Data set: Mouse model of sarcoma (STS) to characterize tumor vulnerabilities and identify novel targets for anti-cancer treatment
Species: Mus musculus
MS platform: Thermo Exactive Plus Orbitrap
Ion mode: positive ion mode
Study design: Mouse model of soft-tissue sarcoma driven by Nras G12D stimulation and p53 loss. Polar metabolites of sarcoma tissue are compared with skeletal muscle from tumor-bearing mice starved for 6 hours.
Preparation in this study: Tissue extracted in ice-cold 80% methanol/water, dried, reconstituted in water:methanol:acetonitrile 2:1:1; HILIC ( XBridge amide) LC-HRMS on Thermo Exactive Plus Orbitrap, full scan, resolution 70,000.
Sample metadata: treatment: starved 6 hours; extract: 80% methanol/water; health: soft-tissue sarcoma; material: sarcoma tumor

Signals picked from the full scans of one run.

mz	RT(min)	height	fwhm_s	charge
359.249	1.87	1.3e5	8	-
634.452	1.87	1.1e5	7	-
437.349	1.87	1.1e5	5	-
373.266	1.87	1.1e5	7	-
235.142	1.87	1.0e5	8	-
512.442	1.87	9.5e4	8	-
238.121	1.87	9.4e4	7	-
494.267	1.87	8.6e4	8	-
599.391	1.89	4.8e5	7	1
119.064	1.89	3.6e5	18	-
226.181	1.89	2.4e5	6	-
434.781	1.89	2.4e5	6	-
361.274	1.89	2.1e5	5	-
370.295	1.89	1.6e5	11	-
583.325	1.89	1.6e5	5	-
244.191	1.89	1.5e5	7	-
396.311	1.89	1.4e5	9	-
324.084	1.89	1.3e5	7	-
358.980	1.89	1.3e5	16	-
353.232	1.89	1.3e5	4	-
187.144	1.89	1.2e5	13	-
470.233	1.89	1.0e5	5	-
128.107	1.89	1.0e5	25	-
180.102	1.89	9.9e4	13	-
299.191	1.89	9.6e4	7	-
364.191	1.91	4.2e5	7	1
100.076	1.91	2.3e5	30	-
330.949	1.91	2.1e5	8	-
302.918	1.91	1.3e5	7	-
332.946	1.91	9.5e4	7	-
172.133	1.91	7.8e4	20	-
251.186	1.91	7.5e4	7	-
524.479	1.91	6.9e4	14	-
316.249	1.91	6.6e4	6	-
304.916	1.91	6.0e4	5	-
142.098	1.91	5.0e4	17	-
125.025	1.93	2.6e5	10	-
274.274	1.93	1.3e5	6	-
195.122	1.93	1.3e5	13	-
143.004	1.93	1.2e5	8	-
97.991	1.93	6.2e4	6	-
74.060	1.93	6.1e4	32	-
131.049	1.93	5.3e4	5	-
172.097	1.93	5.2e4	14	-
163.039	1.95	5.2e5	18	-
181.026	1.95	4.0e5	19	-
194.082	1.95	3.2e5	8	-
115.958	1.95	2.2e5	21	-
195.062	1.95	1.8e5	8	-
116.986	1.95	1.7e5	10	-
222.113	1.95	1.5e5	20	-
101.008	1.95	1.4e5	10	-
82.014	1.95	1.4e5	10	-
161.075	1.95	1.3e5	19	-
82.998	1.95	1.2e5	8	-
101.977	1.95	9.9e4	8	-
154.035	1.95	9.9e4	8	-
123.040	1.95	9.5e4	8	-
172.046	1.95	9.3e4	7	-
152.047	1.95	8.7e4	23	-
151.123	1.95	7.7e4	19	-
136.025	1.95	7.5e4	7	-
125.071	1.95	6.8e4	19	-
300.318	1.95	6.5e4	15	-
188.074	1.95	6.3e4	6	-
76.039	1.95	6.0e4	6	-
226.084	1.95	5.6e4	10	-
132.984	1.95	5.5e4	19	-
158.013	1.97	3.5e5	10	1
131.118	1.97	9.8e4	21	-
74.931	1.97	7.3e4	8	-
188.023	1.97	6.9e4	6	-
245.139	1.97	6.6e4	6	-
111.092	1.97	6.5e4	31	-
170.013	1.97	6.3e4	8	-
84.045	1.97	5.6e4	17	-
104.071	1.97	5.5e4	15	-
345.348	1.99	2.7e5	12	1
82.537	1.99	1.7e5	11	-
156.984	1.99	7.9e4	20	-
122.081	1.99	5.2e4	14	-
236.092	1.99	4.4e4	19	-
84.081	1.99	3.3e4	7	-
112.051	2.01	3.7e4	15	-
621.554	2.03	8.1e4	12	-
327.336	2.03	3.8e4	5	-
544.369	2.05	4.2e5	10	1
599.573	2.05	4.0e5	14	1
520.369	2.05	3.5e5	15	1
334.274	2.05	3.2e5	12	1
382.311	2.05	2.1e5	15	-
75.071	2.05	1.2e5	18	-
283.263	2.05	1.0e5	15	-
171.143	2.05	1.0e5	12	-
354.337	2.05	9.4e4	12	-
72.081	2.05	8.0e4	30	-
403.311	2.05	7.5e4	12	-
253.165	2.05	5.6e4	20	-
313.274	2.05	5.5e4	11	-
279.170	2.05	4.9e4	21	-
